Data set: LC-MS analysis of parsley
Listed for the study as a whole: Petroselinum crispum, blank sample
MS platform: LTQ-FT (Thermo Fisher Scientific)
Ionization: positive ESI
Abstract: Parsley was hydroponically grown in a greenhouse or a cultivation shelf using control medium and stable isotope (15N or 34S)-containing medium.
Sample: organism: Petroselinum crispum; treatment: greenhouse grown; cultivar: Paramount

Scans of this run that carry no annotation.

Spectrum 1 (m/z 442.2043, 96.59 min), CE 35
134.9729/0.047
155.1903/0.147
158.8141/0.052
177.9715/0.057
191.1537/0.079
193.1268/0.047
217.1079/0.084
222.1865/0.082
225.2340/0.096
232.1545/0.092
252.2346/0.066
255.1458/0.073
277.0281/0.064
282.2364/0.133
302.0828/0.052
314.7676/0.070
326.9479/0.132
342.3954/0.247
349.2328/0.119
350.2643/0.043
353.3151/0.106
354.4037/0.170
356.0737/0.078
360.1891/0.038
367.9497/0.309
377.0968/0.043
379.4032/0.057
382.4668/0.307
386.2276/0.124
387.4615/0.260
393.1308/0.193
396.2050/0.084
411.1525/0.057
423.5098/0.562
424.3438/1.000
439.8560/0.091

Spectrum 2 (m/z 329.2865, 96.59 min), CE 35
136.8725/0.034
143.1051/0.022
165.0569/0.036
181.0809/0.090
183.0417/0.044
187.2360/0.035
195.1460/0.026
197.1165/0.037
199.0508/0.022
203.2092/0.036
215.0321/0.025
227.1035/0.022
237.0678/0.031
239.0234/0.030
251.0855/0.109
253.0175/0.123
255.0682/0.141
269.0528/0.024
271.1211/0.022
283.0136/0.070
287.1492/0.020
293.3228/0.029
309.3004/0.037
311.2374/1.000
312.1010/0.021

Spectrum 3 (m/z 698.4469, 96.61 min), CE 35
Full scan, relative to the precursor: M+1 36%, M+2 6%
329.3427/0.065
367.1299/0.077
373.8546/0.049
392.3771/0.052
407.3538/0.051
409.2781/0.055
410.5059/0.064
413.4636/0.084
429.0616/0.061
445.4542/0.052
455.3654/0.061
466.3148/0.062
467.4470/0.058
501.5546/0.414
502.4980/1.000
507.3182/0.078
511.2150/0.050
520.4628/0.080
525.3828/0.097
527.0356/0.107
569.1536/0.048
574.4606/0.050
598.4393/0.048
611.4395/0.111
625.5379/0.115
628.7136/0.062
638.4689/0.059
639.3793/0.195
640.8932/0.055
641.5660/0.123
645.6771/0.202
646.3853/0.648
663.2985/0.112
664.3123/0.132
671.8198/0.058
681.6330/0.160

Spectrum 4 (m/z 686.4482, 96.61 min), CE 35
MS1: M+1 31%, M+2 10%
255.1597/0.023
259.2385/0.021
298.7696/0.032
301.2505/0.023
335.3408/0.064
394.9597/0.020
407.3274/0.058
422.0351/0.029
429.0334/0.044
470.2536/0.045
471.3596/0.140
489.4490/1.000
507.3463/0.217
556.1624/0.050
612.3366/0.038
626.0947/0.030
633.4422/0.358
650.6257/0.062
651.5412/0.071
667.5410/0.050
668.3809/0.080
669.2165/0.024

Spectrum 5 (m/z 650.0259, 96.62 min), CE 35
221.2667/0.094
271.2414/0.473
323.2443/0.126
325.1555/0.097
337.3152/0.102
349.1523/0.098
350.2289/0.120
351.1640/0.135
367.2449/0.098
377.3939/0.237
379.1364/0.135
393.7678/0.089
395.2059/0.108
405.1930/0.157
447.7037/0.160
459.3715/0.123
479.2603/0.183
503.1733/0.118
519.3823/0.254
520.2717/0.110
531.3522/0.093
535.4162/0.195
543.7956/0.112
545.3724/0.122
561.4434/0.146
576.1454/0.210
587.9335/0.108
589.4467/0.435
590.6646/0.172
591.5495/0.145
592.3528/0.147
593.4482/0.277
613.5284/0.124
618.3686/0.114
631.3326/1.000
632.4932/0.283

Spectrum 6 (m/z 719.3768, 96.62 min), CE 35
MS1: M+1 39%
325.2792/0.201
343.2878/0.156
347.3640/0.158
363.2030/0.325
387.1490/0.262
389.2515/0.182
427.3336/0.160
432.2663/0.233
441.3958/0.541
487.4728/0.203
491.4753/0.196
492.4267/0.211
493.5334/0.166
501.2085/0.325
507.3974/0.142
519.3684/0.176
521.2258/0.188
551.2182/0.145
554.1779/0.179
557.5093/0.432
584.4564/0.443
585.1828/0.192
603.6752/0.243
605.9594/0.262
616.6363/0.143
629.5241/0.219
631.5554/0.282
645.6124/0.385
647.1349/0.177
657.5715/0.156
658.4752/0.311
661.5340/0.234
665.1153/0.199
673.2896/0.355
700.8059/1.000
701.5964/0.587

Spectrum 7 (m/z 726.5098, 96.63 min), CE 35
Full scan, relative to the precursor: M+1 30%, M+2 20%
314.7248/0.111
339.6729/0.079
351.2420/0.119
394.2604/0.167
430.3323/0.080
443.5140/0.125
458.4147/0.098
461.5242/0.129
472.0885/0.200
496.5894/0.091
497.2159/0.231
507.5364/0.105
517.5932/0.111
524.8687/0.088
535.3028/0.177
538.5662/0.123
540.7047/0.091
544.1226/0.101
567.1733/0.083
572.6683/0.100
592.3906/0.219
597.5336/1.000
614.2573/0.117
633.9972/0.088
642.6829/0.103
647.7021/0.103
654.6171/0.085
655.4911/0.155
666.4839/0.168
667.3333/0.118
680.1985/0.095
681.6548/0.192
691.1872/0.155
695.0867/0.237
707.6915/0.122
708.9821/0.901

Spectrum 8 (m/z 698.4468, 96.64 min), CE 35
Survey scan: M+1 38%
299.1069/0.036
336.2974/0.045
341.0292/0.082
355.3817/0.043
361.3254/0.049
363.3943/0.037
375.1755/0.086
381.2351/0.108
391.0675/0.076
395.3618/0.068
419.1577/0.048
437.2526/0.048
481.1170/0.052
485.7078/0.047
501.8814/0.814
502.5841/0.650
509.1201/0.040
520.2327/0.167
530.1216/0.037
535.2541/0.040
553.3273/0.036
565.4675/0.069
567.0439/0.073
610.4301/0.047
613.2133/0.038
629.2745/0.037
630.0622/0.044
636.3041/0.058
639.3663/0.137
641.5998/0.088
646.2845/1.000
663.1180/0.035
664.1397/0.149
665.4581/0.059
680.9909/0.195
681.7202/0.038

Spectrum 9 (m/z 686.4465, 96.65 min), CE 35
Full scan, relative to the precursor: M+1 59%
318.2636/0.025
335.1985/0.067
396.1415/0.050
416.0670/0.032
433.0903/0.028
471.4193/0.111
489.3849/1.000
507.5795/0.163
511.7445/0.022
584.3571/0.025
597.5837/0.060
626.4249/0.022
633.3589/0.153
651.3640/0.131
668.2513/0.110
669.0909/0.045

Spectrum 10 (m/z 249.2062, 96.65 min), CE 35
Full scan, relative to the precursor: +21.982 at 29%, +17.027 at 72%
100.9608/0.059
116.9017/0.126
172.9039/1.000
175.0277/0.081
189.1267/0.025
191.1582/0.022
231.1056/0.130

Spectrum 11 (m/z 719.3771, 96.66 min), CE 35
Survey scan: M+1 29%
207.0915/0.189
283.3112/0.257
290.8878/0.230
312.8918/0.130
319.8383/0.144
339.3441/0.132
349.1636/0.132
350.0610/0.175
353.3745/0.152
361.4333/0.135
396.1230/0.188
441.1924/0.611
451.1185/0.179
470.1932/0.223
475.3244/0.307
492.8160/0.167
506.3852/0.156
513.2802/0.138
519.4536/0.151
521.6561/0.152
529.3344/0.235
549.0984/0.215
583.3864/0.490
584.4709/0.520
602.7396/0.129
630.3005/0.194
631.4238/0.416
647.7933/0.198
658.7328/0.380
659.6221/0.830
661.1172/0.601
669.7981/0.199
680.8564/0.139
687.5594/0.143
700.6795/1.000
701.7167/0.468

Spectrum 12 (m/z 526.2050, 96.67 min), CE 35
203.1221/0.088
205.1974/0.058
214.0135/0.193
226.2517/0.208
251.2965/0.070
252.8566/0.063
281.1228/0.106
295.0670/0.155
298.3144/0.124
310.2269/0.062
322.0865/0.117
339.0792/0.124
349.2901/0.127
353.3668/0.237
365.3555/0.065
375.2437/0.059
387.1774/0.067
391.1115/0.139
392.3832/0.065
405.4070/0.120
406.4952/0.155
407.3964/0.084
412.2218/0.235
423.0992/0.072
451.0447/0.238
458.1516/0.064
465.4392/0.084
466.3287/0.137
471.5042/0.063
489.1341/0.096
493.8965/0.199
495.2396/0.183
496.2364/0.099
507.4237/0.363
508.5711/1.000
509.5272/0.285

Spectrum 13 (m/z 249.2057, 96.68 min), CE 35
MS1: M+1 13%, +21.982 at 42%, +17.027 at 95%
100.9711/0.052
114.9807/0.270
116.9606/0.147
134.9597/0.021
173.0300/1.000
174.8709/0.110
203.2015/0.032
207.1768/0.020
221.1225/0.026
230.9957/0.149

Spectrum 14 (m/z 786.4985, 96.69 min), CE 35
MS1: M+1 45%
227.0805/0.033
229.0243/0.053
261.2229/0.042
275.1420/0.032
296.1827/0.038
318.2653/0.037
335.1170/0.039
379.1812/0.093
383.2386/0.034
397.4377/0.034
419.4767/0.032
461.2537/0.033
463.8176/0.038
471.4684/0.164
489.4774/1.000
501.6976/0.033
505.1982/0.029
507.3069/0.180
539.3125/0.115
557.3444/0.738
561.6458/0.036
575.5504/0.119
593.4471/0.030
602.4667/0.035
614.1242/0.046
627.3775/0.057
633.4656/0.195
655.4144/0.032
675.0841/0.046
712.2047/0.039
723.6406/0.042
750.1582/0.057
752.4124/0.043
754.4866/0.036
768.1494/0.107
768.8284/0.034

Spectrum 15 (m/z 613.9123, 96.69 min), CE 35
210.9774/0.122
255.2547/0.118
256.9367/0.157
284.0466/0.093
317.1927/0.108
347.3681/0.085
349.1789/0.165
365.3319/0.200
377.2654/0.129
381.4624/0.097
423.3848/0.135
436.4050/0.169
439.1793/0.238
443.4357/0.184
453.3569/0.139
470.0787/0.145
481.5035/0.394
483.2149/0.315
485.2390/0.181
497.1165/0.146
499.5390/0.125
503.4517/0.114
513.5051/0.111
521.3199/0.115
524.7101/0.092
525.3823/0.089
536.2427/0.100
540.4590/0.190
546.2252/0.129
553.2950/0.260
555.3768/0.095
577.2532/0.114
578.0967/0.093
582.7570/0.090
584.5378/0.096
595.5740/1.000

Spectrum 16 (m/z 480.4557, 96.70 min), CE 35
150.0474/0.133
167.1435/0.160
179.1814/0.146
194.1310/0.075
237.2549/0.051
238.9604/0.199
250.1908/0.285
263.7091/0.037
274.3421/0.064
279.1542/0.098
284.0459/0.092
320.3602/0.075
336.2476/0.107
345.3816/0.061
355.0940/0.042
374.3392/0.093
385.2234/0.097
391.4077/0.051
393.4155/0.109
395.0897/0.037
400.1867/0.090
404.2171/0.046
406.2082/0.123
418.7192/0.079
420.2856/0.294
421.3919/0.203
422.4595/0.365
423.2714/0.578
426.5247/0.037
436.3916/0.041
437.3228/0.114
444.1003/0.121
449.2085/0.080
462.2970/1.000
463.3951/0.461
470.9882/0.109

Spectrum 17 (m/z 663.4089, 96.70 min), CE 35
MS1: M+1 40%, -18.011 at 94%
233.0450/0.061
263.0405/0.057
347.1882/0.058
379.1342/0.071
471.5457/0.085
473.4385/0.065
475.2236/0.171
491.5440/0.095
495.2385/0.112
497.3915/0.070
501.3509/0.401
503.4654/0.183
510.9123/0.121
519.4786/0.132
521.0433/0.064
522.3170/0.818
523.1247/0.158
533.4907/0.075
535.0356/0.072
547.2214/0.142
551.3463/0.430
563.6025/0.073
571.4102/0.093
582.7320/0.060
585.1802/0.072
589.2626/0.060
603.4323/0.316
605.4664/0.232
607.3593/1.000
609.6142/0.151
617.2791/0.074
617.8832/0.067
627.4084/0.218
629.7751/0.071
644.8828/0.156
645.5643/0.721

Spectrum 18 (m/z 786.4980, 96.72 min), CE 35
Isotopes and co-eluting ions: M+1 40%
229.0371/0.039
277.2747/0.040
282.1786/0.056
310.2003/0.044
379.4382/0.101
415.1909/0.029
435.4875/0.067
447.3650/0.070
457.7217/0.059
467.3893/0.044
471.2574/0.161
489.4124/1.000
501.4575/0.044
507.3385/0.245
521.2178/0.083
529.6165/0.065
539.5361/0.142
556.8909/0.090
557.5771/0.265
561.7332/0.031
574.7991/0.069
575.4311/0.086
595.3398/0.043
623.8174/0.052
624.6732/0.056
626.6754/0.034
633.4125/0.115
656.2679/0.030
682.8459/0.031
698.5510/0.037
705.0145/0.029
707.5075/0.037
727.7173/0.068
732.5157/0.045
750.1817/0.129
767.7963/0.133

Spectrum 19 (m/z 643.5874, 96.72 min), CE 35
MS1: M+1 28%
209.1094/0.095
224.9677/0.095
226.7638/0.071
269.0216/0.084
301.0803/0.117
307.1820/0.103
322.8293/0.131
335.2116/0.159
339.1177/0.071
341.2893/0.110
348.8550/0.093
369.4174/0.235
371.3242/0.075
381.1594/0.158
384.9476/0.158
427.3704/0.143
431.4023/0.071
437.3799/0.092
457.0710/0.138
507.1852/0.090
511.2825/0.143
527.5594/0.082
551.4774/0.145
555.2488/0.121
569.4456/0.141
572.2972/0.088
575.2558/0.071
580.3765/0.124
581.7402/0.092
583.3986/0.583
585.4730/0.229
599.7336/0.338
608.5566/0.116
625.2509/1.000
625.8874/0.167
626.5269/0.154

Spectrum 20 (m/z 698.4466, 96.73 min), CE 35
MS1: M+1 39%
243.1218/0.236
295.6823/0.098
335.1196/0.183
336.3723/0.111
395.0955/0.086
415.1873/0.122
420.3975/0.102
421.0328/0.105
429.1176/0.122
442.7188/0.089
444.1971/0.102
448.2248/0.107
466.5679/0.117
497.4084/0.082
500.1602/0.106
501.6713/0.294
502.5259/0.273
503.4445/1.000
536.2644/0.167
554.5581/0.097
564.4715/0.089
611.3348/0.186
614.0688/0.102
626.4936/0.118
636.5687/0.082
647.4069/0.704
649.2726/0.096
651.1606/0.092
651.9522/0.081
654.6306/0.275
657.4572/0.223
665.2156/0.452
666.4516/0.089
681.6196/0.150
682.4951/0.291
683.2646/0.324

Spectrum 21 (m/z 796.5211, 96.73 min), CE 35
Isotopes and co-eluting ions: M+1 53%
254.9668/0.478
329.1283/0.226
389.3287/0.242
395.1456/0.120
401.1192/0.238
432.2897/0.468
441.0475/0.200
464.5249/0.129
473.2610/0.553
491.2860/1.000
497.3697/0.160
501.2082/0.231
522.4581/0.135
544.5526/0.360
555.3632/0.149
577.2976/0.195
579.0510/0.211
582.1314/0.190
599.6428/0.260
603.7275/0.320
615.8328/0.458
616.5297/0.139
621.6094/0.170
630.0404/0.129
632.7780/0.139
633.4475/0.367
663.0552/0.548
704.8502/0.177
725.7560/0.322
736.0023/0.166
738.5792/0.340
742.1398/0.288
743.3997/0.309
747.2943/0.176
750.3129/0.201
778.5125/0.366

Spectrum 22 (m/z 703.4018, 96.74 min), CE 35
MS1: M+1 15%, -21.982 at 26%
243.2479/0.032
267.0031/0.024
335.3007/0.020
425.2172/1.000
453.2344/0.136
491.3616/0.431
519.3733/0.809
541.5949/0.036
601.6068/0.027
643.6405/0.028
645.5051/0.035
659.4886/0.020
684.7386/0.044
685.3797/0.076
686.2689/0.030

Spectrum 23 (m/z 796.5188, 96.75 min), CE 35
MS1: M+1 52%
280.2750/0.681
308.8697/0.156
329.3907/1.000
383.0048/0.203
386.1683/0.213
415.5026/0.188
420.0972/0.434
433.5226/0.287
446.2004/0.196
460.2451/0.151
465.2217/0.167
475.2862/0.196
491.2846/0.847
512.4182/0.256
516.5561/0.153
529.4547/0.260
540.9543/0.187
547.2928/0.309
551.4050/0.267
564.6568/0.259
577.6057/0.247
581.4992/0.196
604.0983/0.147
612.3282/0.547
616.3603/0.260
634.2775/0.165
676.4121/0.187
685.7018/0.283
736.3829/0.858
743.3040/0.383
748.7875/0.410
752.7149/0.148
761.1508/0.552
766.5540/0.151
769.8541/0.346
778.5029/0.786

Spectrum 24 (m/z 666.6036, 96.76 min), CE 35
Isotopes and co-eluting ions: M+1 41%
221.1733/0.092
251.2559/0.224
285.0131/0.105
287.1864/0.435
291.2455/0.087
292.9523/0.154
311.2505/0.290
369.3261/0.123
387.8853/0.166
393.4564/0.085
423.3380/0.154
451.1595/0.175
464.0591/0.141
478.3187/0.089
493.1689/0.143
502.9221/0.114
521.4202/0.189
525.4818/0.113
535.2866/0.146
536.1895/0.092
546.3339/0.169
576.5388/0.360
590.5358/0.100
594.0765/0.094
606.5156/0.367
608.7386/0.088
613.4559/0.209
616.9614/0.112
617.6599/0.222
621.4216/0.085
630.5462/0.135
631.3975/0.492
639.3066/0.127
648.3806/1.000
649.0900/0.434
649.6960/0.253

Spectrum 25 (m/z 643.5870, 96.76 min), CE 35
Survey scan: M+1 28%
223.2081/0.176
267.1444/0.093
286.0373/0.089
314.3696/0.071
357.7916/0.150
367.1622/0.123
369.4379/0.098
372.2303/0.066
377.4028/0.092
390.4764/0.173
419.2925/0.095
427.5117/0.074
429.2604/0.068
439.0779/0.110
451.4462/0.107
455.5027/0.110
473.2798/0.084
479.4346/0.078
481.0125/0.160
483.4512/0.118
487.0635/0.117
510.3486/0.081
517.5972/0.069
555.3703/0.231
556.8999/0.094
565.7576/0.107
569.2565/0.120
581.4333/0.170
583.2558/0.137
585.4446/0.308
594.1421/0.191
605.2673/0.120
607.6462/0.222
611.3287/0.172
625.3490/1.000
628.2729/0.071

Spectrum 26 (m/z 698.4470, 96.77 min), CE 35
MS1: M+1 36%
217.1202/0.075
224.9450/0.062
245.1797/0.056
249.2135/0.086
335.2208/0.120
339.3167/0.132
340.7297/0.127
351.3167/0.073
358.4005/0.068
366.4299/0.074
410.3876/0.078
425.2032/0.056
444.7239/0.090
455.4236/0.057
459.8152/0.064
462.9064/0.152
499.3207/0.095
501.2960/0.331
502.5173/0.173
503.4922/1.000
518.5336/0.081
523.5628/0.102
546.9189/0.099
564.6212/0.064
570.2458/0.084
579.3492/0.082
582.3749/0.066
598.2211/0.092
616.9206/0.112
617.5490/0.064
639.4387/0.102
642.9106/0.080
647.4020/0.564
665.0063/0.408
681.5309/0.485
682.8559/0.217

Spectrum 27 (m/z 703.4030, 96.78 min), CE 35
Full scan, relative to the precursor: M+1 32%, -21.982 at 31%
243.2489/0.028
425.3038/1.000
426.3570/0.054
453.2933/0.123
491.3000/0.294
519.3498/0.885
541.5355/0.031
617.0379/0.021
643.2832/0.021
645.2725/0.022
659.3511/0.025
667.6426/0.020
684.8081/0.085
685.4810/0.066

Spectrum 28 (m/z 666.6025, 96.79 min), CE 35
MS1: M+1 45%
219.2683/0.125
263.0933/0.149
285.2536/0.130
287.1474/0.265
291.1941/0.182
325.3649/0.170
337.0768/0.108
359.0701/0.096
385.2901/0.105
386.3646/0.120
392.1445/0.128
401.4835/0.141
419.9374/0.105
443.2042/0.117
451.0535/0.317
482.7664/0.160
492.4474/0.120
498.9216/0.107
520.4083/0.099
521.3080/0.107
529.9040/0.198
534.6856/0.120
555.4544/0.104
562.3425/0.265
578.6283/0.092
592.6688/0.156
598.6735/0.136
600.0981/0.171
606.3661/0.330
612.9908/0.090
617.2565/0.093
620.2636/0.114
631.1068/0.519
634.7374/0.258
648.4373/1.000
649.4365/0.270

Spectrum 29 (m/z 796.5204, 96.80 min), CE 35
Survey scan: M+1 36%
313.1970/0.165
330.2358/0.199
379.2429/0.168
381.2524/0.323
393.3027/0.174
461.2901/0.254
471.4886/0.160
491.1089/0.969
491.8395/0.317
528.3562/0.173
547.2077/1.000
553.2867/0.203
555.7611/0.303
561.7061/0.175
569.4664/0.195
591.4764/0.381
593.8167/0.334
605.4209/0.204
607.5858/0.203
609.4416/0.249
613.3881/0.234
633.6800/0.382
635.4052/0.280
639.2868/0.180
681.9081/0.178
685.6971/0.311
693.3629/0.589
697.4405/0.432
701.9676/0.195
709.5192/0.338
734.2253/0.269
737.3427/0.468
744.4991/0.459
769.8836/0.198
779.3928/0.838
780.7607/0.230

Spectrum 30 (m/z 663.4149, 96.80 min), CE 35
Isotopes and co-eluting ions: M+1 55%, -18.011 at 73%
240.8838/0.127
275.0429/0.073
336.8479/0.057
343.3076/0.075
362.1906/0.054
367.4033/0.054
389.1597/0.091
393.1758/0.064
401.2861/0.054
443.2288/0.193
445.2794/0.112
449.2123/0.059
461.4883/0.130
473.2838/0.076
477.1529/0.071
493.3227/0.054
501.3474/0.333
505.4938/0.095
515.6855/0.057
519.2325/0.083
521.6553/0.312
522.4632/0.943
529.3624/0.077
547.4652/0.086
551.2990/0.366
559.8436/0.056
565.0654/0.079
567.5232/0.068
575.3276/0.187
589.3690/0.076
603.3538/0.188
607.2487/1.000
619.6953/0.127
627.4882/0.164
633.2347/0.071
645.3590/0.814

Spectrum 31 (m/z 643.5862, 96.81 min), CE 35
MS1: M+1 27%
212.1387/0.239
235.1183/0.154
275.1769/0.455
291.1941/0.186
298.1568/0.208
304.1699/0.155
336.3633/0.429
351.3555/0.243
362.9490/0.208
367.9589/0.223
373.2962/0.175
378.2234/0.162
387.3167/0.164
399.3164/0.186
405.3782/0.168
441.2957/0.190
447.1022/0.155
459.3405/0.727
460.0840/0.285
462.4932/0.215
481.4899/0.550
497.3734/0.317
524.2861/0.164
535.0845/0.164
539.3131/0.219
551.8995/0.180
556.2568/0.697
565.0281/0.248
569.5490/0.302
570.4590/0.219
585.3282/0.179
590.9449/0.356
595.5794/0.192
608.9922/1.000
626.1120/0.549
627.1921/0.839

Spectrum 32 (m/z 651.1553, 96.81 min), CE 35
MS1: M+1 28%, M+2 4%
271.1060/1.000
272.1612/0.910
295.0295/0.021
313.1585/0.024
402.7212/0.021
404.2649/0.041
432.8666/0.095
434.1637/0.070
447.5073/0.020
458.5159/0.022
475.0934/0.021
476.2227/0.068
479.7405/0.023
502.2060/0.029
519.1002/0.179
520.1518/0.815
563.5316/0.042
565.5510/0.063
566.1990/0.083
591.4373/0.033
592.2960/0.032
593.4586/0.047
607.7413/0.022
633.5246/0.107
634.5482/0.037

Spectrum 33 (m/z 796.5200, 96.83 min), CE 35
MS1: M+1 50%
255.0617/0.205
262.7299/0.148
289.2672/0.116
291.3554/0.153
307.1857/0.112
328.6931/0.157
329.3703/0.423
385.1098/0.188
387.2364/0.138
408.9763/0.195
442.9039/0.159
491.3882/1.000
507.4781/0.156
518.8182/0.116
526.5917/0.132
534.1624/0.138
547.1687/0.602
564.3672/0.165
566.2438/0.117
593.6940/0.119
599.3522/0.263
611.2794/0.239
613.4424/0.115
649.7505/0.185
681.2345/0.144
686.1084/0.136
703.8491/0.151
709.2164/0.218
733.9988/0.161
737.0866/0.119
751.3681/0.115
753.7745/0.119
763.2376/0.117
769.5394/0.195
779.2463/0.357
780.0046/0.228

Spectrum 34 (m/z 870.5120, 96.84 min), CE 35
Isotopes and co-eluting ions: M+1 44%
277.0775/0.030
278.8909/0.110
288.3205/0.091
307.1366/0.034
321.9398/0.033
322.9288/0.140
325.1682/0.066
366.9333/0.117
381.1321/0.088
382.2056/0.045
410.5016/0.059
435.0365/0.038
457.5170/0.035
499.0392/0.059
504.5103/0.059
542.7272/0.042
553.0461/0.048
572.5380/0.044
629.9929/0.029
630.9413/0.094
654.5496/0.058
673.1982/1.000
690.3252/0.092
696.4633/0.034
708.4832/0.029
715.2051/0.032
716.3040/0.051
717.3116/0.056
724.4827/0.035
750.4093/0.040
788.4813/0.087
808.7869/0.046
810.5971/0.097
835.1801/0.028
852.8329/0.076
853.4749/0.033

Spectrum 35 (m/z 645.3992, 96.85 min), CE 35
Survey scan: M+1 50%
213.1486/0.073
221.0854/0.069
251.0677/0.076
297.3568/0.069
323.2593/0.094
341.1119/0.068
353.3309/0.063
359.1952/0.092
369.2811/0.295
371.3703/0.083
385.2466/0.096
387.2880/0.134
389.3362/0.086
395.2980/0.161
415.3469/0.078
425.3538/0.084
433.4225/0.065
443.3134/0.173
449.2979/0.070
461.2921/0.254
471.4225/0.067
475.1715/0.068
477.2890/0.091
485.0530/0.064
501.3450/0.111
511.3231/0.095
541.3766/0.081
543.3395/0.067
585.5612/0.117
587.4807/0.079
597.5231/0.143
598.5658/0.076
599.3975/0.105
601.5669/0.083
609.5549/0.544
627.3674/1.000

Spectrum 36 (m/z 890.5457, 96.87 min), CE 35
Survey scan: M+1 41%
301.2567/0.211
344.0083/0.211
429.2322/0.067
447.3281/0.187
454.3145/0.123
471.4656/0.084
529.2048/0.119
531.3949/1.000
559.9764/0.202
561.3945/0.195
567.5485/0.155
580.6391/0.183
584.3570/0.072
586.3472/0.170
600.5385/0.192
613.0362/0.461
657.8414/0.468
675.3689/0.849
681.3778/0.575
686.3209/0.072
704.9086/0.158
709.3095/0.121
715.9672/0.143
723.7906/0.084
728.7701/0.126
730.3564/0.156
756.6362/0.168
758.9374/0.090
761.1154/0.096
788.3907/0.112
798.5137/0.107
802.0948/0.175
855.1858/0.075
858.7651/0.115
871.7534/0.110
873.1932/0.156

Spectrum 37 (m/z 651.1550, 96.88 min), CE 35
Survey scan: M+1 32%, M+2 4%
271.0724/1.000
272.1232/0.867
313.0031/0.023
314.0531/0.033
389.4236/0.024
404.0325/0.052
419.3992/0.029
433.2510/0.066
434.2302/0.050
476.0780/0.052
519.0727/0.264
520.0572/0.904
535.3070/0.040
566.1096/0.095
591.5341/0.086
593.6139/0.027
602.7477/0.028
616.6857/0.026
633.4812/0.132
634.4349/0.040

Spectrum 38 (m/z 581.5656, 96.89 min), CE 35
209.0533/0.069
232.9332/0.082
239.0290/0.193
241.2366/0.073
256.9425/0.073
275.1457/0.096
281.2247/0.119
295.2667/0.142
307.2054/0.103
319.2295/0.091
323.3252/0.085
325.3383/0.096
340.9556/0.076
366.7251/0.082
381.2341/0.068
417.1729/0.081
423.0363/0.082
431.3514/0.073
441.4344/0.074
449.2362/0.073
451.4131/0.066
467.2393/0.091
471.4114/0.066
483.2690/0.089
489.3979/0.206
495.3200/0.089
507.1183/0.232
521.3787/0.236
522.7212/0.108
523.5015/0.131
535.4319/0.143
537.2518/0.067
545.2308/0.120
546.0593/0.148
563.3805/1.000
564.2535/0.101

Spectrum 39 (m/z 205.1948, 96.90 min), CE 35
80.9915/0.095
93.0475/0.025
94.9384/0.307
107.0380/0.082
109.0180/0.452
111.0570/0.022
121.0722/0.575
123.0571/0.166
135.1240/0.369
149.0583/1.000
163.1604/0.154
177.1028/0.048
187.0341/0.022

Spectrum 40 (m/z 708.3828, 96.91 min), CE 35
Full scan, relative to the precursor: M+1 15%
235.2511/0.105
247.0174/0.095
248.8875/0.130
277.0946/0.102
279.0059/0.068
293.1826/0.177
319.1696/0.050
322.2802/0.057
322.9249/0.143
336.9449/0.045
338.6538/0.057
349.2696/0.065
358.3817/0.075
365.0476/0.059
379.1494/0.097
411.0036/0.229
429.1370/0.076
436.5117/0.050
455.1673/0.047
468.8297/0.094
483.0687/0.114
511.0066/1.000
517.5405/0.050
559.2426/0.068
573.2291/0.053
600.6722/0.133
601.2798/0.077
631.5557/0.055
634.4653/0.064
647.5829/0.107
648.4545/0.080
663.3290/0.082
671.6282/0.093
672.6570/0.082
689.7302/0.176
690.5950/0.064
